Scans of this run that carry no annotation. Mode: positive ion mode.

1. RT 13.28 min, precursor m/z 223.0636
68.0234   17
90.8964   21
90.9483   22
91.9561   70
131.9877   100

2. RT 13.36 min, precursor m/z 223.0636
91.9561   28
131.9870   100
156.0399   14
178.1773   15

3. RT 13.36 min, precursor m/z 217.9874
82.0065   44
90.9483   91
98.0544   46
100.1273   44
122.1247   54
130.9801   51
157.0438   48
159.9827   100
202.0979   49

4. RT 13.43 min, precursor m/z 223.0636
91.9560   51
102.1418   25
111.0314   20
131.9879   100
169.9348   24
176.8328   22
194.1023   26
194.2000   23

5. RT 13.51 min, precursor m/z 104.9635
62.0453   7
66.9711   6
90.9482   14
91.0576   100
95.0166   9
95.0498   21

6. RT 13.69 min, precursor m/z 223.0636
65.9981   17
99.0409   18
131.9879   100
189.8136   19
209.0131   29

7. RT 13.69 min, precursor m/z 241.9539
68.0306   7
75.9029   6
89.0198   6
91.0738   6
138.0434   6
143.8590   7
169.9328   100
196.9205   8
202.2048   7

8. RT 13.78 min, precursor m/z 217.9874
50.0579   23
71.0325   20
114.9852   25
130.9799   100
132.9594   26
158.9750   27
159.9828   90
204.0135   26
206.0160   26

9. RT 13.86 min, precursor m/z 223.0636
60.8996   18
82.0176   22
91.9562   38
107.9168   22
131.9879   100
160.1158   20
180.7808   24
187.1853   22
209.0123   50

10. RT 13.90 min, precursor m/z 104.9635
57.0017   6
87.9896   6
90.9482   14
91.0575   100
95.0497   25

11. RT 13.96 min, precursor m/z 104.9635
59.9039   6
86.9932   9
90.9482   11
91.0581   100
95.0496   12
99.9699   6

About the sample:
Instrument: Thermo Fusion
Run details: run type: blank
Project: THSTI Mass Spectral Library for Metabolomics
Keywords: metabolomics, standards
